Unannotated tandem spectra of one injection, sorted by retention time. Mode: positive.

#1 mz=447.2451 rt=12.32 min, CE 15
78.9841:6
105.0686:9
105.9947:5
109.0976:5
112.0754:5
123.0354:4
123.0767:5
130.0697:4
136.1074:8
137.0927:8
165.0888:11
173.0227:7
184.0065:6
194.1154:4
204.1329:5
222.1457:41
223.1511:6
227.7816:4
242.0866:5
249.0214:9
250.1371:8
250.1626:8
261.1341:4
267.1055:6
289.0720:4
317.0289:8
369.8892:6
370.1689:11
387.1649:5
387.1869:22
388.1733:100
389.1755:33
391.8794:5
392.6928:5
409.8704:11
430.7835:5

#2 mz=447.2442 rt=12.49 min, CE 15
69.0359:8
78.9046:5
94.0644:6
109.0382:4
112.0762:7
121.0989:5
138.0984:8
165.0880:18
175.1231:5
193.1249:8
194.1157:19
204.1383:6
221.1607:5
222.1438:76
222.1493:28
223.1476:6
243.8274:5
250.1580:14
278.8006:6
326.8749:10
350.1797:12
381.8376:5
384.7987:8
385.7630:7
387.1873:20
388.1690:100
388.1935:13
389.1697:9
389.1799:11
389.1885:8
390.1009:5
390.1766:16
413.1990:5
417.0594:6
429.3733:10
447.2404:26

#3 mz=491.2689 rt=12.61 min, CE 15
118.1486:10
129.0727:14
140.0292:11
144.0716:9
154.1129:10
163.1070:16
208.1297:21
234.0293:11
250.8786:9
266.1685:19
294.1644:65
311.7968:11
323.7575:9
324.1393:17
343.2735:9
344.7816:22
345.9983:15
368.7527:13
370.8479:9
371.7845:11
379.4385:20
386.7002:9
400.8866:12
409.9771:11
415.1922:13
431.1892:10
432.1906:47
432.1995:100
433.1858:19
433.2019:46
440.9435:9
460.0138:14
460.0930:14
460.7004:14
486.5478:11
491.2698:69

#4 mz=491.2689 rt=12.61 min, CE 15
105.0685:5
117.0706:6
121.0989:6
135.0817:8
135.1125:5
145.0980:10
163.1095:36
167.0504:5
190.1199:5
191.1035:8
199.2373:5
216.9875:5
219.0983:6
247.1524:7
267.1769:4
294.1692:37
295.1713:14
312.1719:6
312.1791:5
361.2338:4
386.1913:8
386.8524:6
387.1943:17
389.1711:6
391.2888:9
409.1474:4
414.1833:9
414.1932:7
427.2872:6
428.7903:5
432.1946:100
433.1943:15
433.2065:6
434.1993:16
481.8624:5
491.2656:51

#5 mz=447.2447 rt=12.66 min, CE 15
70.9281:4
128.0405:6
137.1088:4
167.0687:4
178.0262:7
178.1195:4
188.0073:4
193.1333:7
205.1169:4
206.1167:5
222.1467:38
230.1628:6
249.9558:4
252.0568:5
268.1523:8
270.0733:6
287.8433:5
322.3628:4
323.3166:6
350.2779:5
370.1581:7
381.7007:4
387.1989:5
388.1732:100
388.1929:33
389.1714:4
389.1830:6
391.1817:8
398.9153:6
405.9633:6
416.8171:5
421.2152:6
428.0608:5
433.6864:4
441.8512:4
447.2428:23

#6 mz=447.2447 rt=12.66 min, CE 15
81.0708:4
110.1044:3
112.0747:9
124.0753:3
137.0942:7
164.1031:5
165.0891:6
193.0847:3
193.1303:6
195.1188:5
221.1651:6
222.1446:27
249.1510:7
251.7933:3
267.1722:4
268.1504:4
268.1562:4
309.0496:4
327.1330:3
328.1298:8
337.1379:4
387.1845:6
387.1934:16
387.4120:3
388.1720:100
388.1924:9
389.1760:18
389.1860:5
389.7189:4
390.1636:3
390.1845:6
391.1838:7
404.7336:3
413.7620:6
429.0154:3
447.2493:14

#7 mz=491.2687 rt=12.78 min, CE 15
82.0019:6
91.0539:6
120.9009:4
143.8670:4
147.9974:6
153.1134:5
163.1113:6
166.0847:5
168.0632:4
179.9796:6
191.1014:6
191.1061:4
209.1135:5
240.8176:6
253.9043:5
266.1661:6
266.1740:4
276.1526:7
276.1602:4
294.1633:24
295.1697:4
296.1726:7
311.2455:4
326.6940:8
375.9200:4
376.4625:4
393.2001:5
414.1891:14
426.9450:7
427.6510:7
432.1966:100
433.1948:32
433.2061:13
434.1938:5
479.1369:3
491.2689:44

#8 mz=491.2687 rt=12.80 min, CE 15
93.0692:5
112.0774:2
123.1010:3
132.0815:6
137.1024:2
158.9243:4
164.1095:2
174.1233:3
181.1209:5
183.0782:6
191.1032:12
193.1211:7
209.1147:5
212.0872:3
224.1295:8
238.1777:3
276.1546:4
277.1641:4
294.1659:11
298.1098:3
312.1754:8
362.0639:2
386.1865:7
388.1905:2
396.1742:4
413.2125:3
414.1863:18
432.1216:3
432.1952:100
433.1860:3
433.2063:30
433.2935:3
434.1740:6
434.2009:9
481.7259:3
491.2708:47

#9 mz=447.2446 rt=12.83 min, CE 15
84.1153:7
109.0401:6
112.0739:5
120.0860:4
121.0983:7
123.0422:4
146.0952:5
164.1043:8
165.0888:7
166.0960:3
215.0731:7
221.1608:5
222.1458:62
223.1481:12
251.1625:5
254.1815:3
267.1697:4
280.2768:3
280.8039:4
304.1223:4
313.1109:3
329.0290:6
370.4064:6
384.2563:5
387.0917:3
387.1776:4
387.1898:23
388.1727:100
389.0755:3
389.1760:41
390.1692:7
390.1882:6
409.5002:5
423.3035:3
429.4862:8
447.2433:24

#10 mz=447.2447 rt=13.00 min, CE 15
69.0686:4
109.0374:4
112.0718:5
112.0761:4
124.0749:4
131.0861:4
137.0693:8
137.0934:5
137.0979:8
138.0924:5
164.1028:7
165.0874:11
193.1302:6
222.1449:42
249.1571:6
250.1625:5
267.1691:5
297.1837:5
330.1224:4
330.1796:5
343.9664:6
347.1238:4
357.3613:4
359.4294:10
387.1916:7
388.1019:4
388.1707:100
388.1928:13
388.2013:6
388.4713:4
389.1733:30
389.1837:5
390.1693:19
426.3125:7
445.1489:4
447.2423:26

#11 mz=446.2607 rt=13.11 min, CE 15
74.9333:4
91.0706:3
119.0822:4
122.0952:5
136.1100:4
137.0935:6
164.1023:7
165.0884:8
194.1062:4
194.1126:7
199.0725:5
205.0012:4
210.1510:4
212.8277:4
222.1448:50
250.1624:7
257.8806:4
267.1090:4
268.1504:8
269.1492:4
310.0962:5
327.8853:4
337.8808:5
378.6603:6
387.1782:12
387.1880:32
387.1988:4
388.1722:100
388.1927:7
389.1765:26
398.6624:4
412.3509:4
428.1404:5
428.2570:6
446.2581:7
446.2666:4

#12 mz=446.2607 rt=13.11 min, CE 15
53.9290:2
113.9582:3
119.1146:2
121.0315:3
136.1110:2
165.0868:7
165.0913:7
165.1394:4
176.1039:2
193.1302:3
194.1136:2
215.0763:3
222.1458:34
223.1483:6
238.9209:4
249.1582:6
268.1531:6
308.0284:5
314.3868:3
331.8000:2
355.6807:2
369.1955:2
370.1720:4
379.4409:2
387.1893:36
388.1718:100
388.1924:4
388.3369:3
389.1748:17
390.1656:5
390.1804:3
402.2968:2
407.2015:3
417.2076:2
425.2355:5
446.2563:6

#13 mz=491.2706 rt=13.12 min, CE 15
78.1025:7
112.9666:7
131.0901:7
139.0955:8
154.1705:8
163.1090:17
168.0596:13
173.0918:11
180.1026:8
186.0416:9
191.1041:9
219.1009:9
220.1310:7
233.1142:9
238.7908:7
248.1615:6
259.1078:10
266.1703:12
276.1560:23
280.1621:7
294.1646:54
295.1677:10
312.1741:7
337.8324:6
342.1570:8
347.6527:8
370.2125:8
399.8630:7
414.1898:12
415.1849:7
432.1992:100
433.2013:50
435.2034:6
435.2318:12
448.6634:8
491.2703:45

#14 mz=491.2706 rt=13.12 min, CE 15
91.0519:4
93.0692:5
95.0488:7
123.0807:4
135.0815:4
138.0891:5
145.0977:4
163.1089:11
191.1023:4
192.1372:5
197.1328:3
221.1667:7
237.1080:8
248.1546:4
248.1623:6
294.0685:3
294.1591:4
294.1647:12
295.1701:10
351.9160:3
368.1698:8
368.1800:12
386.1900:7
397.7942:3
410.4918:3
414.1916:7
415.1952:3
416.1973:4
432.1963:100
433.1978:31
434.2085:7
435.2077:8
439.4919:3
443.3160:4
463.2721:3
491.2697:34

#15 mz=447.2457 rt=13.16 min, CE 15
84.0431:4
97.0994:4
107.0809:4
110.1015:7
112.0741:3
118.1420:2
136.1100:4
137.0679:3
138.0934:3
165.0878:14
184.9797:3
193.1298:8
194.1168:4
194.1555:5
222.1447:28
223.1474:6
242.0810:3
243.0792:4
249.1518:6
268.1472:6
289.0892:6
291.7344:3
302.2502:3
358.3286:4
362.9177:3
370.0403:3
370.1622:3
387.1884:19
388.1639:24
388.1727:100
388.9128:3
389.1780:6
390.1855:4
398.7624:3
441.3849:3
447.2438:29

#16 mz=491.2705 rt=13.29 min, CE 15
59.9076:5
95.0650:7
109.9152:6
110.1242:5
121.0999:5
144.0794:6
145.0972:8
162.1258:8
163.1073:14
168.0585:9
238.2628:8
256.9066:5
266.1721:9
276.1562:15
278.2967:8
294.1634:13
312.1776:15
318.1613:4
334.0163:8
341.1145:6
355.8136:5
372.1413:5
375.1388:4
386.1972:10
400.1587:6
403.2379:6
406.4898:5
414.1927:15
419.3438:5
423.8745:6
432.1967:100
433.1997:39
434.2005:7
442.1461:9
488.9048:7
491.2697:74

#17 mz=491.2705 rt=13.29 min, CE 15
79.0550:5
105.0711:8
119.0824:2
123.0419:3
145.0992:5
151.0727:3
152.1037:4
155.0865:4
163.1106:6
168.0625:4
169.0678:4
175.1106:3
186.1211:3
190.1169:3
191.1038:5
220.1647:3
266.1735:12
294.1625:7
294.1695:3
295.1700:3
313.1764:2
386.1909:6
395.0374:3
396.9875:4
414.1884:2
416.1995:2
417.1877:2
432.1971:100
433.2014:29
434.1998:9
466.6610:2
477.6680:2
491.2636:20
491.2724:11

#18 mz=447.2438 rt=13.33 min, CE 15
77.0039:3
80.9868:3
89.9979:8
93.9985:3
136.1073:3
136.1118:5
138.0908:3
143.1160:3
145.0070:3
155.1071:5
164.1030:5
165.0892:12
193.1599:3
194.1167:12
201.7746:3
215.0699:3
221.1572:5
222.1465:59
239.1320:4
242.0837:4
248.2843:5
249.1564:9
256.1628:3
268.7953:3
283.7967:3
289.8031:3
334.4028:4
340.7412:4
385.1476:3
387.1843:26
388.1717:100
389.1718:24
389.1874:5
390.1627:5
390.1771:6
447.2445:35

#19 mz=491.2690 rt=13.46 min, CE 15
55.0850:6
92.1110:3
99.0641:3
105.0698:3
107.0834:5
134.0942:3
135.1148:4
162.1264:9
163.1089:13
164.0998:3
166.0825:5
166.1918:5
187.9252:5
191.1030:6
217.8417:4
219.0985:9
220.1283:4
237.1109:5
248.1638:4
250.1382:5
260.9825:5
266.1687:7
276.1508:7
277.1541:4
294.1642:21
296.1734:3
312.1716:5
414.1897:11
415.1892:4
432.1969:100
433.2005:17
434.1937:6
434.2049:10
461.2225:4
479.1373:7
491.2681:63

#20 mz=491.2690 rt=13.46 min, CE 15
69.0341:5
89.0060:3
135.0781:4
153.1137:16
154.1215:3
162.0896:4
163.1115:3
163.1281:9
186.9060:4
188.1671:7
191.1012:5
203.1260:4
209.8816:3
217.1019:3
217.1100:5
218.8250:5
238.1397:3
248.1647:3
251.9043:3
266.1669:5
274.3052:3
276.1512:8
277.1534:3
294.1637:49
312.1760:9
312.1836:6
339.1274:4
355.1865:7
376.0248:5
414.1869:19
415.1823:3
418.2100:3
432.1972:100
433.2029:35
434.2032:3
491.2687:45

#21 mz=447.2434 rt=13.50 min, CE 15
117.1392:3
121.1000:6
123.0410:4
123.0803:3
132.1222:5
136.1100:4
137.0910:5
137.0961:5
138.0963:3
147.0806:6
165.0864:6
165.0911:5
166.1203:3
172.1667:8
181.1063:4
204.1422:4
222.1443:40
223.1499:13
242.0809:5
244.8843:5
249.1563:6
312.0711:3
320.7933:4
321.0958:5
346.1261:3
380.8304:5
383.0922:6
387.1843:13
388.1735:100
389.1733:31
390.1759:8
390.8633:4
391.1712:4
393.3434:3
412.7550:4
447.2408:14

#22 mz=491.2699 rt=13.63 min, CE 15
86.9164:4
91.0514:4
103.0200:4
107.0836:8
123.1021:5
135.1173:5
151.0873:3
153.1101:4
182.0210:4
191.1030:5
255.8477:6
266.1743:6
276.1506:4
276.1563:4
290.1280:3
294.1656:8
295.1705:3
305.6924:4
314.0878:5
327.1971:5
330.6570:4
376.6958:5
386.1910:5
387.1975:5
389.1496:4
404.1580:3
414.1907:6
423.4890:6
432.1961:100
432.4172:6
433.1958:24
434.1960:6
435.2112:5
468.1064:4
476.6875:6
491.2700:60

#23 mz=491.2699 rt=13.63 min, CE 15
55.0662:2
91.0518:4
126.0526:3
138.0511:3
153.1122:4
162.0888:3
162.1259:6
163.1100:18
173.0946:2
174.0194:2
191.0978:3
191.1040:4
201.0915:3
248.1636:5
251.2456:2
276.1561:2
294.1635:32
295.1646:5
295.1708:4
311.1183:2
312.1780:3
330.3889:5
397.2321:3
414.1876:9
415.1849:5
429.1916:3
432.1976:100
433.0536:5
433.1912:8
433.2024:25
434.1991:8
458.6876:3
469.2959:3
474.3735:3
476.0293:7
491.2684:17

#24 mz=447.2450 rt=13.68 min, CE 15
60.8997:3
74.0278:2
80.0489:3
81.0700:3
120.0786:2
122.0955:3
136.1109:5
138.0542:3
158.0956:4
164.1047:5
165.0874:17
174.8097:4
176.1038:2
194.1163:10
221.1647:3
222.1444:27
223.1467:4
225.0523:3
227.1882:3
238.0580:2
249.1609:5
250.1406:4
267.1674:7
307.0399:3
310.9756:3
356.2548:4
370.2841:6
387.1808:11
387.1914:8
388.1716:100
388.1934:8
389.1750:26
390.1700:10
395.3001:2
414.9039:3
447.2423:14

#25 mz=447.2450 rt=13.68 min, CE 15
95.0468:3
112.0737:6
122.1061:3
136.1100:5
137.0679:3
137.0913:3
137.0955:3
137.1037:5
147.0116:3
148.1026:3
165.0887:13
192.1334:2
193.1280:4
194.1141:3
204.9925:3
221.1591:4
222.1457:30
223.1477:9
241.1447:5
250.1402:5
255.2123:3
266.1119:3
294.0778:3
302.0640:2
302.0982:2
320.1693:2
325.8965:2
339.6889:2
387.1869:17
388.1719:100
388.1933:7
389.1626:2
389.1724:15
389.1919:4
390.1760:5
447.2478:24

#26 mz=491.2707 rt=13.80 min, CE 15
63.0562:4
90.0849:3
91.0539:2
98.0580:2
105.0678:4
107.0843:3
119.0851:2
124.0716:2
158.0217:3
162.1226:4
163.1092:3
163.1168:3
173.0968:3
176.1082:3
219.1021:6
224.0498:3
238.1390:3
248.1584:4
262.2588:2
266.1678:5
276.1527:4
294.1555:3
294.1668:21
319.2940:3
346.7485:3
386.1963:8
412.7173:5
414.1873:8
432.2001:100
433.1982:15
433.2074:10
434.1965:5
445.9765:2
448.3641:3
449.9044:3
491.2701:38

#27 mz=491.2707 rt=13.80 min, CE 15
111.0603:2
119.0845:2
123.0782:4
133.0851:6
138.0883:2
153.1115:2
162.1271:2
163.1110:4
203.1007:3
209.2507:2
217.1068:2
219.0972:3
220.1283:3
238.1423:2
248.1216:3
248.1586:4
266.1738:3
276.1566:13
294.1631:26
295.1643:5
307.3250:2
312.1763:3
337.9316:3
349.7340:3
384.1366:3
386.3265:3
387.1943:2
388.1864:2
391.1707:3
414.1862:4
427.9975:3
432.1978:100
433.1997:28
434.1994:9
481.1072:5
491.2687:43

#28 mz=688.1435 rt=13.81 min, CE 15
72.0451:3
88.0215:3
99.0533:3
130.0865:2
132.0462:2
136.0598:17
137.0618:2
142.0840:4
143.8932:2
159.0554:4
172.1661:3
225.8724:2
232.0780:3
241.2316:3
261.0887:2
261.1227:100
261.2631:2
262.1229:8
262.1316:4
263.1219:2
267.7241:3
330.7095:2
348.0620:21
392.9740:2
425.6572:3
428.0301:4
438.1993:2
467.1410:3
487.7503:2
491.0886:4
512.9872:3
579.3743:7
591.1517:3
594.6362:3
681.9580:4
688.1385:3

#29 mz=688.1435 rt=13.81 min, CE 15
70.0298:2
72.0434:3
96.0806:4
99.0544:5
132.0459:3
136.0596:27
159.0530:4
184.0983:5
219.7540:3
243.1101:6
255.0786:2
261.1221:100
262.1254:19
319.8095:3
348.0656:29
395.9874:3
428.0309:2
580.4110:3
598.8667:3
688.1340:9
688.1471:7

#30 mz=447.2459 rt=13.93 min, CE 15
72.0013:6
95.0852:7
108.0459:6
110.1345:8
117.0682:6
137.0936:6
159.8860:9
165.0877:24
170.0344:6
173.7913:11
173.9997:8
183.0953:6
183.1026:7
193.1296:11
222.1460:32
223.1484:18
227.1791:6
243.2373:9
247.8686:11
249.1551:15
250.1392:6
268.1552:11
268.2318:8
268.8085:8
294.9275:6
333.7439:7
333.9911:7
387.1867:31
388.1731:100
388.1909:34
389.1704:8
389.1800:7
416.4567:8
417.3608:6
439.8354:8
447.2448:24

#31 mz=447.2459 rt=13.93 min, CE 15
103.0537:5
109.0383:4
113.0766:4
119.0824:6
158.0038:10
165.0865:17
174.0448:4
176.1053:5
195.1159:4
198.0852:5
204.1333:3
221.1807:8
222.1434:34
236.9868:4
249.1572:16
252.0673:4
261.1743:6
268.1520:11
271.0527:4
314.8537:8
327.1367:4
339.1996:4
386.2603:5
387.1865:27
387.1934:23
388.1711:100
388.1875:19
388.1977:8
388.7364:5
389.1680:14
389.1743:16
389.1937:8
389.7895:3
399.9855:6
443.0443:4
447.2453:28

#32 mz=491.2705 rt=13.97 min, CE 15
107.0849:3
107.9001:4
121.0614:4
138.0908:2
152.1071:3
153.1138:2
167.0488:3
167.8814:3
168.0651:3
176.1183:2
188.2191:3
203.1265:3
227.8588:3
248.1221:3
264.3333:4
276.1523:7
294.1662:10
295.1676:6
312.1793:3
312.1870:3
351.9979:3
383.2418:2
387.1925:3
408.0159:2
414.1799:4
414.1918:8
415.1889:5
416.1761:2
418.3549:3
432.1974:100
433.2000:24
434.1986:9
443.7023:3
462.3836:3
471.2990:4
491.2705:36

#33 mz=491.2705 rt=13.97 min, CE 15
112.0765:4
121.0641:2
135.1163:4
145.0993:2
153.1117:3
163.1097:3
168.0594:3
191.1043:5
199.8734:3
205.1225:3
219.1002:5
230.1508:2
236.1272:3
248.1628:3
276.1536:12
294.1651:22
295.1711:3
334.0955:3
336.0273:2
339.1139:3
350.1778:3
359.8954:3
377.2604:2
386.1924:4
395.9482:2
414.1908:5
418.1479:3
432.1966:100
433.1997:41
434.1945:5
491.2721:44

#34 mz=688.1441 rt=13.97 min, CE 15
99.0529:4
108.0773:3
132.0474:3
134.8263:3
136.0592:29
137.0640:3
142.0823:4
158.9502:3
159.0534:4
184.0960:5
255.2733:3
261.1228:100
262.1262:19
263.1168:4
267.9098:3
280.0304:3
280.7042:3
281.7774:3
293.0394:4
347.1833:3
347.6875:6
348.0653:15
349.0740:4
373.2658:3
395.1223:4
422.1262:4
428.0471:3
455.8309:3
459.7506:3
522.9690:3
536.1512:3
605.8004:4
637.4783:3
668.6777:3
676.2450:4
688.1459:14

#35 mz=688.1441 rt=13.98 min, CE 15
136.0608:38
184.0926:3
227.0765:3
243.1124:3
261.1216:100
262.1255:7
262.1323:3
263.1140:5
263.1228:2
348.0661:20
349.0650:4
349.0714:4
404.2163:2
431.4768:2
594.4803:2
688.1440:13

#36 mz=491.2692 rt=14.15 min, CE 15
158.8926:7
163.1069:8
165.1133:7
177.1233:7
191.1061:8
201.0961:5
203.1578:16
219.0983:7
220.1316:6
237.1080:11
238.1381:6
249.1644:7
254.1140:10
270.0784:8
276.1502:8
276.1606:5
281.2436:5
289.0380:5
294.1620:13
295.1656:12
308.9283:9
312.1678:6
327.9752:6
350.2370:7
378.3903:8
390.1505:6
395.3610:6
429.9800:13
432.1974:100
433.2003:43
433.7947:14
434.1953:10
435.1986:11
456.2147:6
481.3550:16
491.2714:34

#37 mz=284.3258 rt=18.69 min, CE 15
59.0596:6
61.0000:7
73.1031:6
79.9543:18
87.0041:8
87.0196:5
95.9567:6
114.8605:6
119.1418:6
128.9533:5
129.0765:15
134.8761:9
135.8220:5
148.0653:6
160.8122:8
165.0863:7
165.1535:7
168.8707:39
169.8395:5
193.0666:6
196.0688:7
196.8350:7
197.2494:7
198.7827:7
203.2549:6
208.0667:7
210.8015:6
228.1743:5
237.1651:10
252.0082:6
252.9182:6
254.7955:9
260.9592:8
261.0779:5
261.9229:7
284.3270:100

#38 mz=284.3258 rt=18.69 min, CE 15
59.0912:9
199.8259:6
209.0057:5
210.1345:27
223.0858:6
233.8373:6
238.8958:7
252.8410:7
284.3276:100

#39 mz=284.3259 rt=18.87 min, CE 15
52.0454:4
55.9490:4
58.0561:4
68.8817:4
81.9045:4
90.8765:5
103.9013:3
107.9382:4
113.1128:9
114.9531:3
122.0987:9
127.8822:4
135.8883:4
168.1883:4
168.8109:4
168.9980:4
173.0669:7
180.9190:5
181.9053:8
190.9654:6
201.9691:3
203.0344:4
230.2021:4
237.9305:4
240.2254:4
243.8288:7
246.9922:4
247.0288:4
248.8813:3
255.2812:6
256.1416:9
260.9721:4
262.1673:3
265.1487:6
269.2998:5
284.3271:100

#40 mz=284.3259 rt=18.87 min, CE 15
66.9122:4
85.9953:5
86.8685:5
107.0628:4
150.9489:6
215.7519:5
216.2034:10
274.3416:5
284.3243:100

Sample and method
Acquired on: Waters SYNAPT G2-S
